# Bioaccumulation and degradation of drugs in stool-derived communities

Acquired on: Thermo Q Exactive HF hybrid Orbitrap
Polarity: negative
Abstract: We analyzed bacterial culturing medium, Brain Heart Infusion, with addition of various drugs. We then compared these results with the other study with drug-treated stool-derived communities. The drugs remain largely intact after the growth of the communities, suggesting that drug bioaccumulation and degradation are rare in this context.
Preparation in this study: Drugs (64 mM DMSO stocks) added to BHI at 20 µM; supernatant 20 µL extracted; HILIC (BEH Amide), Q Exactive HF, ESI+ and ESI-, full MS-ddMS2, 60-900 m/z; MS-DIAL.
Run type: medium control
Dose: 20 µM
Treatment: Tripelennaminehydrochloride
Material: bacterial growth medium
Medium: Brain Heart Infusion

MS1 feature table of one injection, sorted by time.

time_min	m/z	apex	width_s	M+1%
2.96	100.933	6.5e5	8	-
2.96	289.115	5.5e5	2	-
2.96	358.210	4.4e5	3	-
2.96	146.095	4.2e5	1	-
2.96	331.126	4.1e5	3	-
2.96	460.242	4.1e5	2	18
2.96	388.220	3.3e5	2	-
2.96	372.225	3.2e5	3	-
2.96	367.136	3.2e5	3	-
2.96	276.084	3.0e5	4	-
2.96	531.279	2.6e5	3	-
2.96	248.089	2.4e5	2	-
2.96	340.163	2.4e5	3	-
2.96	429.247	2.2e5	2	-
2.96	108.056	2.2e5	2	-
2.96	367.174	2.2e5	2	-
2.96	474.257	2.0e5	4	-
2.96	432.246	2.0e5	2	-
2.96	391.147	1.9e5	3	-
2.96	313.188	1.8e5	2	-
2.96	425.179	1.7e5	2	-
2.96	459.258	1.6e5	1	-
2.97	260.089	1.4e6	6	10
2.97	211.083	1.3e6	2	8
2.97	171.041	9.0e5	2	-
2.97	287.172	8.7e5	2	-
2.97	115.920	7.6e5	10	-
2.97	460.224	7.6e5	2	22
2.97	388.147	7.5e5	2	-
2.97	337.125	6.0e5	3	-
2.97	406.220	6.0e5	2	-
2.97	89.023	5.9e5	10	-
2.97	492.294	5.0e5	2	28
2.97	361.137	4.9e5	3	-
2.97	423.163	4.7e5	4	-
2.97	359.194	4.4e5	3	-
2.97	245.089	3.9e5	2	-
2.97	382.173	3.4e5	2	-
2.97	516.279	3.4e5	2	-
2.97	317.183	3.0e5	3	-
2.97	357.104	2.9e5	2	-
2.97	395.131	2.9e5	3	-
2.97	305.018	2.9e5	2	-
2.97	444.174	2.6e5	2	-
2.97	390.115	2.6e5	2	-
2.97	326.147	2.6e5	2	-
2.97	420.235	2.5e5	3	-
2.97	485.201	2.5e5	6	-
2.97	428.227	2.2e5	2	-
2.97	531.206	1.5e5	2	-
2.97	403.147	1.5e5	2	-
2.97	263.088	1.4e5	2	-
2.97	318.167	1.4e5	3	-
2.97	349.137	1.4e5	2	-
2.98	320.110	5.9e5	3	-
2.98	497.102	4.2e5	2	-
2.98	365.120	3.8e5	3	-
2.98	445.242	2.3e5	1	-
2.98	318.094	2.2e5	2	-
2.98	312.132	2.0e5	3	-
2.98	378.152	1.6e5	2	-
2.98	815.296	1.5e5	2	-
2.98	418.158	1.5e5	3	-
2.98	355.088	1.3e5	2	-
2.99	491.164	1.2e6	3	-
2.99	282.121	1.2e6	2	18
2.99	348.105	8.0e5	3	-
2.99	519.158	4.7e5	2	17
2.99	306.094	1.8e5	2	-
2.99	314.112	1.6e5	2	-
2.99	517.263	1.3e5	3	-
2.99	294.083	1.2e6	4	-
2.99	245.125	9.3e5	3	12
2.99	229.046	3.7e5	2	-
2.99	462.184	3.4e5	3	-
2.99	242.078	2.9e5	3	-
2.99	316.115	2.9e5	3	-
2.99	532.238	2.8e5	3	34
2.99	540.172	1.9e5	2	-
2.99	520.750	1.6e5	2	83
3.00	274.152	8.3e5	2	-
3.00	201.051	6.5e5	3	-
3.00	317.147	5.3e5	3	-
3.00	345.178	5.1e5	3	14
3.00	224.067	3.6e5	3	-
3.00	404.142	3.5e5	3	-
3.00	217.119	3.4e5	6	-
3.00	681.178	2.7e5	2	-
3.00	490.179	1.9e5	3	-
3.00	414.284	1.8e5	3	-
3.00	704.239	1.8e5	2	-
3.00	422.088	1.6e5	2	-
3.00	538.705	1.5e5	3	50
3.00	487.252	1.5e5	5	-
3.00	547.233	1.5e5	2	-
3.01	230.126	7.5e5	2	-
3.01	374.132	3.8e5	4	18
3.01	660.809	2.9e5	3	63
3.01	521.739	2.7e5	3	73
3.01	304.526	2.4e5	2	-
3.01	336.042	1.9e5	2	-
3.01	610.060	1.7e5	2	-
3.01	487.211	1.5e5	3	-
3.01	302.147	8.2e5	3	15
3.01	335.157	6.8e5	3	13
3.01	268.105	3.9e5	3	-
3.01	303.167	3.1e5	3	-
3.01	361.045	2.8e5	2	-
3.01	161.093	2.5e5	3	-
3.01	359.169	2.1e5	3	-
3.01	228.063	1.7e5	2	-
3.01	340.126	1.5e5	3	-
3.01	224.023	1.3e5	3	-
3.02	269.089	6.5e5	3	11
3.02	324.529	5.6e5	3	21
3.02	191.028	3.3e5	13	-
3.02	652.343	2.4e5	3	38
3.02	386.277	1.9e5	4	-
3.02	191.033	1.5e5	14	-
3.02	477.148	1.4e5	3	-
3.02	513.124	1.4e5	3	-
3.02	650.067	1.4e5	2	-
3.03	549.217	1.5e6	2	23
3.03	301.163	7.2e5	3	15
3.03	260.136	6.1e5	3	9
3.03	273.157	6.0e5	2	10
3.03	395.241	4.9e5	2	19
3.03	203.103	4.4e5	3	-
3.03	620.217	1.6e5	2	-
3.03	616.296	1.4e5	3	-
3.03	403.183	1.3e5	2	-
3.04	307.151	1.4e6	4	13
3.04	259.141	9.4e5	2	11
3.04	191.069	7.5e5	6	-
3.04	333.059	7.2e5	2	12
3.04	288.131	4.9e5	3	-
3.04	184.001	2.9e5	2	-
3.04	589.279	2.8e5	3	66
3.04	287.147	2.4e5	3	-
3.04	405.127	1.6e5	5	-
3.04	333.178	1.5e5	2	-
3.04	569.684	1.5e5	4	54
3.04	352.108	1.4e5	3	-
3.04	533.106	1.4e5	2	-
3.04	402.199	9.2e5	2	14
3.04	621.201	5.7e5	2	33
3.04	515.320	4.8e5	3	25
3.04	361.173	3.7e5	3	19
3.04	360.189	2.9e5	2	-
3.04	705.223	1.4e5	2	-
3.04	378.188	1.3e5	2	-
3.04	854.778	1.3e5	3	76
3.05	549.180	5.6e5	2	23
3.05	389.168	2.7e5	2	-
3.05	492.159	2.1e5	2	16
3.05	564.180	2.0e5	2	27
3.05	304.034	1.5e5	2	-
3.06	347.157	4.9e5	2	-
3.06	578.689	4.5e5	3	51
3.06	324.037	3.6e5	2	24
3.06	388.184	2.8e5	3	-
3.06	375.152	2.1e5	2	-
3.06	606.075	1.9e5	2	-
3.06	338.066	1.4e5	2	-
3.06	116.071	1.1e6	5	-
3.06	344.040	2.9e5	2	32
3.06	458.077	1.5e5	2	-
3.07	113.936	7.4e5	2	-
3.07	190.968	3.8e5	3	-
3.07	291.794	2.0e5	2	-
3.07	195.859	1.9e5	2	-
3.07	79.956	1.6e5	2	-
3.08	210.904	1.5e6	2	-
3.08	196.923	1.2e6	2	-
3.08	158.978	9.6e5	3	12
3.08	89.023	4.9e5	3	-
3.08	97.959	4.1e5	2	-
3.08	196.885	2.9e5	2	-
3.08	304.964	2.2e5	2	-
3.08	191.036	1.3e5	8	-
3.08	282.157	5.4e5	3	11
3.08	288.987	4.2e5	3	-
3.08	87.008	3.1e5	6	-
3.08	216.909	2.6e5	3	-
3.08	356.990	2.3e5	2	-
3.08	174.937	1.6e5	2	-
3.09	259.022	5.0e5	2	-
3.09	421.075	3.7e5	3	-
3.09	191.029	2.9e5	11	-
3.10	111.008	1.3e6	3	-
3.10	350.103	5.2e5	3	16
3.10	458.030	1.4e5	3	-
3.11	273.193	4.5e5	3	15
3.11	301.199	3.1e5	3	13
3.11	618.672	2.6e5	3	60
3.11	191.065	3.8e5	2	-
3.11	457.539	2.7e5	2	-
3.11	489.055	1.3e5	2	32
3.12	530.294	2.1e5	3	19
3.13	477.541	2.8e5	2	38
3.13	112.963	1.3e5	9	-
3.13	111.008	1.2e6	2	-
3.13	133.013	5.7e5	3	-
3.14	477.050	2.7e5	3	19
3.15	191.065	5.5e5	2	-
3.15	88.039	2.9e5	5	-
3.15	497.053	2.5e5	2	49
3.16	116.928	8.3e5	2	-
3.16	191.011	2.4e5	7	-
3.16	496.562	1.3e5	2	46
3.17	89.024	5.1e5	6	-
3.17	486.546	1.3e5	2	-
3.17	61.987	3.1e5	5	-
3.18	111.008	1.5e6	3	-
3.18	191.068	6.8e5	7	-
3.18	87.008	3.2e5	6	-
3.19	116.928	1.0e6	4	-
3.20	191.065	4.3e5	2	-
3.20	235.926	1.4e5	15	-
3.21	96.969	1.4e6	2	-
3.21	116.928	1.1e6	2	-
3.21	96.959	3.3e5	3	-
3.22	231.932	1.4e6	24	-
3.22	190.969	4.6e5	2	-
3.22	102.948	1.4e5	30	-
3.24	96.969	1.4e6	1	-
3.25	187.941	2.6e5	22	-
3.25	89.024	5.6e5	6	-
3.25	113.006	1.5e5	3	-
3.27	96.969	1.4e6	1	-
3.28	293.049	1.4e5	18	-
3.28	232.931	1.4e5	21	-
3.29	112.962	1.5e5	6	-
3.30	174.956	1.5e6	15	4
3.30	242.943	1.4e5	19	-
3.32	116.071	9.6e5	3	-
3.32	113.007	1.4e5	2	-
3.34	111.008	6.0e5	6	-
3.34	89.024	5.5e5	5	-
3.36	61.988	5.6e5	2	-
3.36	289.937	2.2e5	22	-
3.37	191.069	3.0e5	10	-
3.37	124.040	2.3e5	19	-
3.37	180.973	3.4e5	17	-
3.38	61.987	6.9e5	3	-
3.39	119.034	2.4e5	4	-
3.41	89.024	5.2e5	4	-
3.41	118.050	4.8e5	2	-
3.41	87.008	1.9e5	2	-
3.41	190.968	1.8e5	4	-
3.41	96.969	1.3e6	3	-
3.41	117.018	3.4e5	9	-
3.42	133.013	1.4e5	2	-
3.43	68.995	9.8e5	14	-
3.43	61.987	7.5e5	4	-
3.43	88.040	2.8e5	13	-
3.43	191.070	1.3e5	4	-
3.46	113.007	2.0e5	4	-
3.47	96.969	1.3e6	4	-
3.47	100.933	1.2e6	2	-
3.47	115.920	1.1e6	5	-
3.48	273.942	2.0e5	27	-
3.48	191.065	1.5e5	3	-
3.48	68.995	9.6e5	2	-
3.48	171.910	4.0e5	16	-
3.48	111.019	2.3e5	21	-
3.49	100.933	1.3e6	1	-
3.50	89.024	5.4e5	10	5
3.50	112.962	1.9e5	4	-
3.50	190.971	1.7e5	12	-
3.52	191.069	1.6e5	5	-
3.53	173.926	5.1e5	41	-
3.53	113.007	2.0e5	4	-
3.53	144.923	1.1e6	5	-
3.53	68.995	9.4e5	9	-
3.54	61.987	8.4e5	7	-
3.56	96.969	1.1e6	1	-
3.56	144.923	1.1e6	1	-
3.57	196.894	3.3e5	39	-
3.57	96.969	1.1e6	3	-
3.57	111.008	2.5e5	2	-
3.58	144.923	1.3e6	10	-
3.59	88.039	3.1e5	6	-
3.59	111.008	2.3e5	5	-
3.60	113.988	2.1e5	40	-
3.60	114.933	1.8e5	21	-
3.62	61.987	8.0e5	1	-
3.62	96.969	1.2e6	2	-
3.62	117.928	4.3e5	22	-
3.65	96.969	1.1e6	2	-
3.66	61.987	7.8e5	1	-
3.67	88.039	2.9e5	2	-
3.68	68.995	8.3e5	6	-
3.68	111.008	1.9e5	8	-
3.69	128.035	1.5e6	1	-
3.69	61.987	8.4e5	1	-
3.70	164.956	3.1e5	37	-
3.70	61.987	8.4e5	3	-
3.71	112.963	1.8e5	3	-
3.71	299.919	2.0e5	27	-
3.71	113.008	1.6e5	5	-
3.72	197.963	5.5e5	22	-
3.72	146.965	7.1e5	22	-
3.74	100.933	1.1e6	1	-
3.74	61.987	8.8e5	5	-
3.74	88.039	2.8e5	4	-
3.74	96.969	9.5e5	1	-
3.75	100.933	1.1e6	1	-
3.75	129.975	1.7e5	19	-
3.76	144.923	7.3e5	2	-
3.76	89.024	4.2e5	3	-
3.77	96.969	1.0e6	2	-
3.77	102.956	1.4e5	15	-
3.78	119.946	1.4e5	15	-
3.79	144.923	7.7e5	2	-
3.79	115.920	1.3e6	5	-
3.79	100.933	1.2e6	2	-
